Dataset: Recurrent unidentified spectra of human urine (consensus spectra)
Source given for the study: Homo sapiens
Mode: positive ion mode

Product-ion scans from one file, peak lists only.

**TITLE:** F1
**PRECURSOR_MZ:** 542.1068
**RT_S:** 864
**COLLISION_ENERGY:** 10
366.0739 | 28
542.1059 | 100

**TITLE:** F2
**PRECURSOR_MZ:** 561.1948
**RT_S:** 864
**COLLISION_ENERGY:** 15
385.1623 | 92
561.1942 | 100

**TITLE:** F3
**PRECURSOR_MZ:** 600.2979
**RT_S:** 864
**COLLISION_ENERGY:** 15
114.0664 | 100
600.2980 | 6

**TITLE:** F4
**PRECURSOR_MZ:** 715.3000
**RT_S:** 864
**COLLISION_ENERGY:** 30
539.2677 | 100

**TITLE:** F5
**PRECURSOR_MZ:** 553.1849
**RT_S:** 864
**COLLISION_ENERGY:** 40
239.0866 | 1
249.0323 | 1
257.1358 | 1
275.0479 | 5
279.0816 | 4
319.0742 | 2
323.1077 | 3
363.1007 | 2
367.1341 | 1
407.1267 | 3
429.1702 | 2
451.1524 | 3
455.1867 | 4
553.1845 | 100

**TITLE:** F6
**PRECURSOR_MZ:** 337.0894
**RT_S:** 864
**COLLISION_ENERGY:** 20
161.0566 | 70
181.0101 | 21
199.0207 | 100
230.9630 | 27
248.9736 | 98
249.9770 | 25
250.9685 | 10
253.9791 | 9
266.9843 | 64
267.9875 | 17
271.9897 | 36
272.9931 | 15
290.0004 | 19
337.0897 | 60

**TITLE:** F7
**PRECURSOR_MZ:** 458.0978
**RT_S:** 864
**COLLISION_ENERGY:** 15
189.0403 | 17
195.0762 | 3
337.0774 | 100
458.0972 | 10

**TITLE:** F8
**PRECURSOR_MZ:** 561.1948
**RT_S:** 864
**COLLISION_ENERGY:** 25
385.1621 | 100
561.1934 | 5

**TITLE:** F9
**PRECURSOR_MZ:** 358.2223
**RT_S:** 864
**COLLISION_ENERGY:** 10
183.1002 | 1
358.2223 | 100

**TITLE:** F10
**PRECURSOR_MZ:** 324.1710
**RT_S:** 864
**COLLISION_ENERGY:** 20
278.0996 | 1
283.0855 | 1
301.0962 | 1
324.1710 | 100

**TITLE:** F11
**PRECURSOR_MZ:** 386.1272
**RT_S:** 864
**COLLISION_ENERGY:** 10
306.1701 | 19
362.8865 | 1
386.1268 | 100

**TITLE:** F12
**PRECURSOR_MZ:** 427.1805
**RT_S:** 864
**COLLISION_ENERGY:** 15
129.0546 | 1
178.2277 | 1
251.0914 | 2
251.1261 | 3
269.0337 | 1
269.2113 | 1
340.1484 | 9
381.0869 | 2
399.0972 | 5
427.1803 | 100

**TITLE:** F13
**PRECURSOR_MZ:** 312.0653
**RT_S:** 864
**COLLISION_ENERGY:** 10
159.1169 | 1
214.0171 | 1
246.0877 | 1
289.0018 | 1
312.0651 | 100

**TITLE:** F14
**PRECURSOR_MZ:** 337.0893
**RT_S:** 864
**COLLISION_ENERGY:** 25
161.0562 | 32
181.0097 | 12
185.0112 | 17
199.0204 | 41
230.9628 | 19
248.9734 | 100
249.9768 | 26
250.9683 | 10
266.9841 | 78
267.9874 | 21
268.9790 | 8
271.9895 | 11
290.0001 | 8
337.0896 | 12

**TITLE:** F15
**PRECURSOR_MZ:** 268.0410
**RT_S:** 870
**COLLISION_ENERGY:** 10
93.9427 | 3
130.0650 | 4
222.0352 | 5
226.0185 | 10
226.0470 | 4
226.8750 | 6
227.0009 | 5
240.0458 | 92
244.8858 | 32
245.1557 | 5
253.7747 | 4
262.8949 | 4
268.0407 | 100

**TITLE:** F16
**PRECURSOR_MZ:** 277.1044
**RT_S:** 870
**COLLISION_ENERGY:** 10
77.9679 | 2
94.0848 | 2
99.8678 | 2
115.0573 | 3
118.0444 | 2
157.0674 | 2
231.1719 | 2
232.1000 | 6
233.0684 | 3
234.9335 | 2
258.2599 | 2
259.1327 | 5
259.1461 | 2
277.1063 | 100

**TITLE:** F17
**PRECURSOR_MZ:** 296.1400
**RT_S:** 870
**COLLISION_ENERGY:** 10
214.9180 | 4
232.9289 | 6
250.9386 | 1
251.0249 | 1
255.0164 | 3
271.7800 | 1
272.8676 | 3
272.8820 | 3
273.0096 | 1
273.0266 | 3
273.0650 | 2
287.0442 | 2
290.8773 | 2
296.1398 | 100

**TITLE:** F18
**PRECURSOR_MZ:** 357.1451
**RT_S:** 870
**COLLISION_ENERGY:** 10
134.8772 | 3
170.1377 | 3
181.0862 | 8
181.1206 | 8
187.9175 | 4
271.1332 | 14
272.0932 | 31
290.1048 | 5
297.1120 | 6
313.1552 | 43
315.1234 | 29
333.9721 | 4
350.0615 | 4
357.1468 | 100

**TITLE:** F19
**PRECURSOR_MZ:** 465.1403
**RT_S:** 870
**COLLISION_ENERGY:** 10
73.0699 | 1
80.9359 | 2
117.0008 | 1
166.0429 | 2
219.0839 | 2
257.9778 | 3
289.1073 | 12
294.9427 | 2
342.8446 | 2
349.0470 | 3
454.0643 | 3
465.1393 | 100

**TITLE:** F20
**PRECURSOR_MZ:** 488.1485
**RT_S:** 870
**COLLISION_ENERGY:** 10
114.0656 | 1
291.1313 | 4
292.1343 | 1
423.9841 | 1
488.1485 | 100

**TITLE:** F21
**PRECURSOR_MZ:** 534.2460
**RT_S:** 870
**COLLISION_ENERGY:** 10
82.0586 | 1
94.9783 | 2
142.1774 | 2
178.2246 | 3
243.0661 | 1
257.8630 | 2
274.9511 | 2
282.2641 | 2
377.0969 | 2
401.7735 | 2
470.1184 | 2
484.4849 | 2
534.2456 | 100

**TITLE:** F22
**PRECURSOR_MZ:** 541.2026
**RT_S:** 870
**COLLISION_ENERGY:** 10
109.1061 | 2
130.8767 | 2
137.8256 | 2
203.9389 | 2
211.8231 | 2
222.8628 | 2
282.7051 | 1
285.1857 | 2
293.7923 | 2
298.9559 | 2
365.1700 | 5
411.0993 | 2
417.2160 | 2
541.2020 | 100

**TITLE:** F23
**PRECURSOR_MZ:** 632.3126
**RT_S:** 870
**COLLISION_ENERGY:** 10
58.0011 | 3
76.9141 | 5
119.0437 | 4
178.2279 | 21
245.8818 | 5
246.0236 | 6
332.9695 | 6
367.8293 | 5
382.2182 | 5
427.1625 | 5
511.2882 | 6
533.4282 | 6
540.7974 | 6
632.3104 | 100

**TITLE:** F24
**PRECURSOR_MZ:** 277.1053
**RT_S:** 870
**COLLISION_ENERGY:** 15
138.1279 | 3
213.1060 | 13
231.1020 | 2
231.1377 | 3
231.1742 | 2
233.0703 | 8
236.0232 | 2
238.2293 | 2
251.0804 | 2
254.0867 | 2
254.1068 | 4
259.0984 | 2
259.1330 | 3
277.1063 | 100

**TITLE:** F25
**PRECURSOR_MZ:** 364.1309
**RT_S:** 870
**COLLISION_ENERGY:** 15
153.1279 | 1
178.2274 | 5
206.9449 | 1
259.9110 | 1
264.0064 | 2
284.0917 | 2
288.8758 | 1
292.8080 | 1
323.0608 | 2
323.0801 | 4
328.1199 | 2
341.0926 | 2
346.1187 | 2
364.1301 | 100

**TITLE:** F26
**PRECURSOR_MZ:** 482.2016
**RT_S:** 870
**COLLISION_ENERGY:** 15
110.0875 | 3
128.1008 | 3
203.0702 | 100
248.8094 | 3
306.1697 | 15
379.1024 | 37
453.5436 | 4
469.1502 | 3
475.6616 | 3
482.2030 | 33

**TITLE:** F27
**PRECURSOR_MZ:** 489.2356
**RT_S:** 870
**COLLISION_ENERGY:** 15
164.1081 | 5
190.0128 | 6
213.1240 | 6
262.8858 | 5
296.0699 | 8
320.8015 | 5
324.0397 | 5
354.9709 | 5
418.9981 | 5
438.0237 | 5
443.7343 | 5
471.8638 | 5
472.2460 | 5
489.2354 | 100

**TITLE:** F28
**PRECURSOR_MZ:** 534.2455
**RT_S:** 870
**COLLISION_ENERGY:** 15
61.8847 | 2
72.0471 | 3
84.1065 | 3
91.0912 | 2
152.9522 | 3
188.8628 | 3
231.8139 | 3
234.0520 | 3
331.0649 | 2
384.8615 | 2
446.9634 | 3
503.4155 | 3
523.0656 | 2
534.2453 | 100

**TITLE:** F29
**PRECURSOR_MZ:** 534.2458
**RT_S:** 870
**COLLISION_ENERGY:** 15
91.9225 | 3
99.0499 | 3
101.9446 | 3
114.9801 | 4
171.2214 | 2
180.1890 | 3
203.0369 | 2
204.0463 | 3
239.2437 | 3
298.3549 | 3
367.0990 | 4
390.7428 | 4
425.9643 | 3
534.2452 | 100

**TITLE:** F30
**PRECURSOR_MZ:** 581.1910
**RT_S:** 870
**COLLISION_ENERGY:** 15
232.9969 | 8
260.9919 | 8
279.0025 | 87
383.7574 | 8
423.1687 | 9
465.1800 | 10
473.1847 | 9
493.1743 | 58
511.1857 | 13
535.1874 | 23
553.1956 | 100
571.2062 | 10
576.2128 | 11
581.1907 | 30
